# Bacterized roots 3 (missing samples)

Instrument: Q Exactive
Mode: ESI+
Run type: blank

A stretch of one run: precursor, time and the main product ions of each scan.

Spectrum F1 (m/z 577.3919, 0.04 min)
240.9820 75
254.9609 100
254.9972 68
256.9769 47
258.9922 21
268.9766 46
270.9923 28
272.9713 25
274.9873 35
325.0752 67
327.0914 13
339.0539 19
339.0913 35
341.0681 11
341.1077 20
355.0869 11
409.1680 57
411.1832 20
423.1852 20
493.2615 24
495.2776 24
509.2932 14

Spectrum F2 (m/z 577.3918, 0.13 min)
240.9456 9
240.9821 61
254.9621 100
254.9980 60
256.9768 37
258.9934 16
268.9760 39
270.9927 20
272.9724 28
274.9878 31
289.0030 13
325.0756 62
327.0917 11
339.0542 10
339.0919 27
341.1078 13
409.1684 55
411.1849 15
423.1853 16
425.2032 12
493.2626 19
495.2810 17

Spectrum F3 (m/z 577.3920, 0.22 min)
240.9819 62
254.9609 100
254.9974 56
256.9767 39
257.0146 10
258.9905 10
268.9763 51
270.9926 27
272.9729 21
274.9879 32
325.0755 64
327.0898 20
339.0535 10
339.0905 40
341.0678 11
343.0862 11
409.1685 50
411.1841 12
423.1853 15
425.1999 13
493.2606 24
495.2794 13

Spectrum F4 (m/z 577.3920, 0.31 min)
240.9818 65
254.9610 100
254.9973 67
256.9769 45
258.9916 14
268.9764 42
270.9917 24
272.9713 29
274.9876 25
289.0020 12
325.0751 71
327.0909 14
339.0535 12
339.0909 45
341.0701 13
409.1686 56
411.1849 16
423.1846 25
425.2005 12
493.2616 30
495.2766 24
509.2933 9

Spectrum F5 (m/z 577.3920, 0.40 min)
240.9820 65
254.9611 100
254.9975 46
256.9771 35
257.0132 11
258.9921 15
268.9761 43
270.9920 25
272.9715 24
274.9867 30
325.0751 75
327.0911 17
339.0536 11
339.0909 41
341.0697 10
341.1072 9
409.1678 61
411.1830 14
423.1848 18
425.2028 12
493.2611 19
495.2780 17

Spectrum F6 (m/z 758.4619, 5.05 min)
120.9655 13
124.9367 9
130.9487 5
137.0264 5
167.9789 43
176.9919 9
184.0723 9
185.9890 15
301.2099 7
335.2563 10
415.2204 7
424.2206 19
437.2045 23
441.6823 5
455.2138 7
459.1853 11
480.2378 8
502.2310 9
537.7716 7
592.8064 5
671.6599 6
758.4660 100

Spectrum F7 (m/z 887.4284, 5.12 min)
95.0848 3
226.9393 7
267.0294 3
281.2919 3
310.9613 4
313.2717 11
329.1183 4
331.1334 10
333.1490 100
378.8437 3
387.3841 3
405.0470 3
409.0353 3
469.1424 21
497.0584 3
551.2799 3
573.4830 10
609.2084 4
645.4107 6

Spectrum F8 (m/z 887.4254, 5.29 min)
95.0852 5
104.0761 4
226.9399 5
244.9506 5
273.8500 4
283.0182 5
296.7918 4
300.2054 4
308.9452 6
313.2714 13
331.1335 13
332.1156 4
332.1521 5
333.1490 100
460.8566 4
465.1656 5
469.0752 5
469.1378 28
544.5031 4
573.4839 11
627.4573 4
856.3315 4

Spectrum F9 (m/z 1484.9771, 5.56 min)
86.0959 17
124.9991 5
146.9808 16
184.0722 100
595.4670 3
617.4500 13
741.4443 7
778.5309 7
800.5155 16

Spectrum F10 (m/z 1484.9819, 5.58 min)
79.0540 4
81.0695 2
86.0960 29
93.0694 3
95.0850 3
107.0853 2
124.9994 6
146.9808 39
184.0722 100
595.4677 5
617.4509 25
741.4410 16
778.5330 8
800.5153 31

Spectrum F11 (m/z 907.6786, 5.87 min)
147.1189 9
171.0133 19
197.0105 17
213.0049 26
214.9839 38
229.0000 100
232.9949 15
239.1117 16
240.9823 9
247.0112 31
254.9616 15
254.9975 14
256.9771 14
267.0876 12
281.1035 17
283.0822 10
297.0993 10
307.2104 19
325.0744 12
433.2964 58
475.3990 10
601.4828 97

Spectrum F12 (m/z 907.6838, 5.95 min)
171.0130 24
197.0101 19
198.9900 13
213.0049 35
214.9847 47
229.0001 100
232.9944 29
239.1112 9
240.9819 11
247.0107 37
254.9604 17
255.0003 13
267.0888 17
281.1036 17
283.0826 15
297.0994 15
307.2099 13
325.0756 14
339.0938 9
433.2961 54
475.3979 16
601.4825 100

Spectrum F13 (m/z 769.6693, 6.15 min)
85.0755 15
197.0105 20
198.9890 7
213.0052 32
214.9842 42
229.0000 100
230.9803 9
232.9949 25
247.0105 35
248.9900 9
252.0159 5
267.0883 4
323.1422 4
341.1512 6
363.1331 6
435.2761 8
449.2905 4
491.1565 5
513.1421 5
542.4777 3
657.3932 9
769.6691 92

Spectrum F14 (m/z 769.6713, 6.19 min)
85.0756 15
197.0106 14
198.9895 10
213.0050 28
214.9845 41
216.9997 4
229.0000 100
230.9792 7
232.9953 26
247.0107 33
248.9904 9
267.0883 4
281.1042 4
283.0815 4
297.0992 4
323.1422 4
341.1513 5
435.2761 4
491.1607 5
513.1397 5
657.3936 7
769.6691 77

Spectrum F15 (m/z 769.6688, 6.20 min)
85.0756 17
197.0103 19
198.9900 9
210.9890 4
213.0051 28
214.9845 48
227.9781 3
229.0001 100
230.9798 10
232.9951 22
247.0105 28
248.9903 13
252.0156 6
267.0881 5
281.1024 4
295.1467 4
323.1417 5
341.1505 5
491.1616 8
513.1411 4
657.3912 7
769.6695 80

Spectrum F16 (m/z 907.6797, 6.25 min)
91.0567 7
147.1194 8
171.0129 17
197.0107 12
198.9900 9
213.0050 21
214.9840 36
228.9999 94
230.9785 7
232.9954 20
239.1124 8
240.9825 12
247.0107 33
254.9612 10
254.9977 13
267.0889 19
281.1043 13
307.2094 15
325.0754 13
433.2952 59
475.3967 12
601.4828 100

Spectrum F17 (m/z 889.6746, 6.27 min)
75.0257 25
77.0413 23
79.0208 11
83.0851 8
91.0567 80
93.0360 55
95.0152 10
105.0722 26
114.0728 11
117.0725 7
119.0882 7
133.1035 25
147.1190 100
161.1347 11
165.1299 8
170.1348 16
217.1969 21
231.2126 10
240.9818 7
258.9575 7
315.3065 10
873.6360 7

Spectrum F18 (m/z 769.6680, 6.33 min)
85.0756 14
197.0105 13
198.9898 13
210.9880 4
213.0050 29
214.9845 39
228.9999 100
230.9796 8
232.9945 27
247.0107 31
248.9905 12
267.0883 5
281.1043 4
283.0816 5
297.0974 4
435.2755 5
449.2904 3
488.5186 3
491.1603 4
513.1404 4
657.3888 6
769.6684 86

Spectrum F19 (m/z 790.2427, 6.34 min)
91.0568 75
149.0431 6
167.0545 25
223.0622 16
225.0418 18
237.0777 100
239.0933 14
268.9765 9
281.0491 11
285.0077 57
299.0597 100
303.0158 7
342.9969 7
344.9734 12
355.0681 90
359.0254 69
371.0980 23
373.0770 8
415.0355 9
429.0870 25
445.1166 6
503.1032 8

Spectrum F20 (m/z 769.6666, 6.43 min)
85.0757 10
197.0103 14
198.9899 10
213.0051 31
214.9843 41
229.0001 100
230.9799 10
231.0160 5
232.9945 24
238.0008 3
247.0106 36
248.9894 15
252.0164 5
267.0876 4
281.1035 3
341.1523 4
435.2771 4
491.1603 6
513.1419 3
657.3912 5
758.2593 3
769.6688 84

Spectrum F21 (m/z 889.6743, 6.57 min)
75.0258 19
77.0415 24
79.0208 15
83.0853 11
91.0568 100
93.0360 57
95.0156 10
105.0723 27
114.0727 11
117.0721 7
131.0881 6
133.1033 28
147.1190 87
161.1348 8
170.1350 14
217.1972 22
231.2137 10
254.9633 7
258.9562 8
315.3058 11
658.9197 5
873.6392 8

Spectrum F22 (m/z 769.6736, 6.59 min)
85.0757 9
196.2130 3
197.0104 16
198.9896 9
213.0052 28
214.9844 42
229.0002 100
230.9793 9
231.0159 5
232.9949 22
237.9993 3
247.0104 41
248.9901 9
252.0163 5
281.1030 4
297.0973 4
341.1530 4
435.2764 3
513.1419 4
595.7883 3
657.3882 3
769.6699 94

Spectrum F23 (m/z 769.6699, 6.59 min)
85.0758 10
197.0106 16
198.9897 10
213.0053 31
214.9845 48
223.0257 4
229.0001 100
230.9792 13
231.0145 4
232.9953 21
247.0106 37
248.9901 11
252.0168 5
267.0885 5
281.1026 4
283.0849 3
297.0988 3
299.0782 3
435.2733 5
449.2953 4
657.3975 4
769.6678 95

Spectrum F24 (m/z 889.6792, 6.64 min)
75.0259 22
77.0415 27
79.0209 12
83.0854 12
91.0568 72
93.0361 54
95.0155 8
105.0723 30
117.0725 12
119.0884 8
129.1089 8
133.1034 21
147.1190 100
161.1348 8
165.1301 7
170.1352 19
217.1968 21
231.2126 15
254.9616 9
315.3053 15
385.3862 8
873.6466 8

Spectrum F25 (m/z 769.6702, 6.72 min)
85.0756 9
195.7772 2
197.0108 14
198.9896 10
213.0052 29
214.9843 43
216.9992 3
218.9764 2
229.0001 100
230.9792 7
231.0167 3
232.9948 23
247.0105 34
248.9898 10
252.0151 2
267.0868 5
281.1040 3
323.1400 3
341.1523 3
435.2776 4
513.1380 3
769.6687 82

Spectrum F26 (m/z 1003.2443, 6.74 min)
91.0568 48
93.0538 8
167.0544 12
225.0417 7
285.0066 12
286.0071 9
287.0048 16
299.0593 17
300.0607 12
301.0579 19
302.0576 8
355.0670 12
356.0685 17
357.0657 19
358.0667 12
359.0267 11
360.0270 10
361.0239 19
362.0239 8
373.0998 6
432.0845 7
1003.2376 100

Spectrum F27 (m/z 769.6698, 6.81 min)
85.0756 8
173.9429 2
197.0102 18
198.9899 13
213.0054 30
214.9844 46
215.0045 3
217.0004 2
229.0001 100
229.0588 3
230.9796 8
232.9949 20
247.0107 38
248.9891 10
252.0151 3
267.0869 3
281.1053 4
283.0829 4
295.1460 3
435.2750 4
657.3895 3
769.6694 93

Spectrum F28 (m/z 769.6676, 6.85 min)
85.0757 8
197.0100 18
198.9904 17
213.0051 38
214.9847 40
229.0001 100
230.9803 11
231.0156 5
232.9948 24
236.0219 3
238.0006 3
247.0105 41
248.9900 10
252.0161 7
281.1031 3
299.0783 3
435.2736 5
449.2886 3
491.1586 5
558.3580 3
618.6637 3
769.6697 96

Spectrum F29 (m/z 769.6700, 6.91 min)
85.0756 10
197.0108 18
198.9898 8
213.0053 31
214.9847 42
217.0001 5
229.0001 100
230.9795 5
231.0153 3
232.9948 27
247.0107 33
248.9902 9
252.0157 6
267.0903 3
281.1042 5
299.0778 3
435.2782 3
451.2735 2
451.8497 2
513.1385 3
657.3906 5
769.6696 82

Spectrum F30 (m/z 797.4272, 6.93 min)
82.8855 3
95.9890 2
124.9365 4
156.9627 12
196.9936 4
228.9996 3
301.2098 8
323.1940 7
451.2158 12
473.1988 16
493.3008 3
504.9746 3
729.4399 100

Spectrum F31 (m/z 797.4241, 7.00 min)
124.9370 3
156.9625 14
196.9945 3
265.2456 2
301.2101 8
323.1935 6
359.2803 3
451.2204 12
473.1989 15
553.8865 3
630.2867 3
729.4391 100
763.5362 3
765.2233 3

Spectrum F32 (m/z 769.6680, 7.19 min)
85.0757 10
197.0104 16
198.9886 12
210.9892 2
213.0051 30
214.9845 40
229.0001 89
230.9794 8
231.0165 3
232.9950 21
238.0005 3
247.0107 41
248.9893 8
252.0154 3
267.0884 4
281.1037 5
283.0820 3
297.0972 3
435.2744 4
449.2872 3
657.3824 3
769.6686 100

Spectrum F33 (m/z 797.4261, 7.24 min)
101.9146 2
124.9372 3
156.9628 14
196.9945 3
240.2483 2
301.2099 8
323.1943 7
451.2192 14
473.2021 13
729.4398 100

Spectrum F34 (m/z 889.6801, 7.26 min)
75.0258 26
77.0415 20
79.0208 10
83.0853 13
91.0568 91
93.0361 53
95.0153 10
105.0724 32
114.0726 10
116.0518 11
117.0722 11
119.0880 8
133.1035 25
147.1190 100
161.1349 8
165.1298 7
170.1347 16
217.1976 20
231.2124 11
258.9561 10
315.3057 13
385.3849 8

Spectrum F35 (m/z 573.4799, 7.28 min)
79.0540 17
81.0695 43
83.0852 19
85.1008 17
91.0539 12
93.0694 34
95.0849 49
97.1009 11
107.0849 19
109.1006 28
119.0851 8
121.1003 18
123.1162 8
131.0849 4
131.1533 4
133.1003 6
135.1162 14
145.1005 6
174.0496 5
239.2361 10
261.2195 5
573.4865 100

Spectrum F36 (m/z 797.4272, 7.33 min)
124.9367 3
156.9628 11
196.9933 5
301.2097 9
323.1943 7
451.2195 15
473.1999 11
505.7630 2
537.4701 2
729.4395 100
775.9932 2

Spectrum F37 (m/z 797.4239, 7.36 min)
156.9622 13
196.9937 4
301.2097 6
323.1943 7
429.2368 4
451.2176 13
473.1998 11
473.3904 2
729.4398 100

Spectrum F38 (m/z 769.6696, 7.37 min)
85.0756 9
197.0100 16
198.9898 11
213.0054 26
214.9844 37
217.0006 3
229.0002 100
230.9796 10
231.0152 4
232.9953 22
238.0008 2
247.0104 32
248.9897 11
252.0169 4
267.0876 3
281.1038 5
283.0830 5
299.0792 3
435.2754 7
449.2932 2
513.1450 3
769.6693 83

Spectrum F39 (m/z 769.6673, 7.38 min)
85.0756 9
197.0103 15
198.9896 12
213.0052 32
214.9845 38
222.0063 3
229.0001 100
230.9798 8
231.0158 4
232.9952 27
247.0107 39
248.9889 13
252.0169 7
267.0883 4
281.1036 4
299.0796 3
435.2724 5
449.2887 4
513.1419 3
514.0246 3
746.9817 3
769.6702 100

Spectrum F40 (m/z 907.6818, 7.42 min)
91.0570 11
171.0129 25
197.0105 15
213.0054 29
214.9842 35
229.0002 100
232.9947 21
239.1129 10
240.9825 8
247.0098 25
254.9618 24
256.9762 8
267.0889 21
281.1048 13
283.0838 10
297.0979 10
307.2107 11
325.0742 10
409.1686 10
433.2958 62
475.3975 9
601.4820 99

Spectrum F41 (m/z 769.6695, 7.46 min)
85.0757 8
197.0106 18
198.9900 12
213.0053 28
214.9846 42
223.0266 3
227.8768 2
229.0001 100
230.9797 9
231.0151 3
232.9954 24
236.0223 3
238.0006 2
247.0105 36
248.9905 11
252.0162 6
267.0884 2
281.1061 3
435.2758 3
449.2901 4
688.6277 3
769.6691 86

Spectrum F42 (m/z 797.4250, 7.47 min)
124.9371 3
156.9626 14
196.9935 5
229.0013 2
301.2111 8
323.1953 7
422.3827 2
429.2354 2
451.2185 13
473.2021 12
635.2836 2
729.4395 100

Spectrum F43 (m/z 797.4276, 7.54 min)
156.9626 17
196.9930 4
281.7320 2
295.9132 2
301.2097 12
323.1929 6
429.1051 2
451.2173 13
473.2007 15
729.4392 100
738.3019 2
747.0919 3

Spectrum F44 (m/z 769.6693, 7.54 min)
85.0755 11
197.0106 15
198.9894 14
210.9892 3
213.0046 31
214.9844 43
229.0000 100
230.9805 10
231.0159 4
232.9950 26
247.0102 32
248.9893 11
252.0157 7
267.0877 4
281.1035 4
283.0819 3
297.0995 3
407.0819 2
435.2740 4
449.2914 5
491.1518 3
769.6682 96

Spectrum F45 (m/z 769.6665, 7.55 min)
85.0756 10
197.0103 14
198.9895 12
213.0053 26
214.9844 40
216.9996 3
229.0000 100
230.9795 8
231.0161 3
232.9949 20
236.0205 3
247.0107 30
248.9893 11
252.0161 5
267.0887 3
281.1047 4
283.0835 3
297.0997 2
435.2731 4
449.2917 3
769.6689 87

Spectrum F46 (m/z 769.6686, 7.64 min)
85.0756 10
197.0102 16
198.9898 12
210.9893 2
213.0050 30
214.9843 48
215.0046 3
229.0000 100
230.9798 10
232.9601 2
232.9952 22
238.0004 2
247.0102 36
248.9901 11
252.0166 5
267.0874 4
281.1040 4
435.2751 2
449.2915 5
769.6686 89

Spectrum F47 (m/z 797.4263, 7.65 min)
124.9369 4
156.9628 16
196.9938 4
301.2094 8
323.1926 7
429.2363 3
451.2176 14
473.1996 12
729.4384 100

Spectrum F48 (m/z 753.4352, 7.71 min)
124.9367 5
134.9807 1
156.9627 20
184.0734 1
196.9936 5
249.1401 1
323.1935 15
325.2093 10
437.2042 1
437.2675 1
451.2171 5
453.2343 7
473.2017 12
475.2174 11
600.4794 1
612.4663 1
641.4320 5
753.4387 100

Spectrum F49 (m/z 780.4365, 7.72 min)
86.0959 12
87.0992 3
124.9989 6
184.0721 100
185.0757 25
186.0765 9
226.9499 2
780.4299 5

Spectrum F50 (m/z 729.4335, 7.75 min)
79.0540 4
81.0693 5
93.0692 6
134.9817 5
152.1390 5
156.9630 15
199.0109 5
301.2084 9
451.2195 12
473.2032 12
574.4944 10
600.4982 10
617.4457 11
723.5772 5
729.4391 100
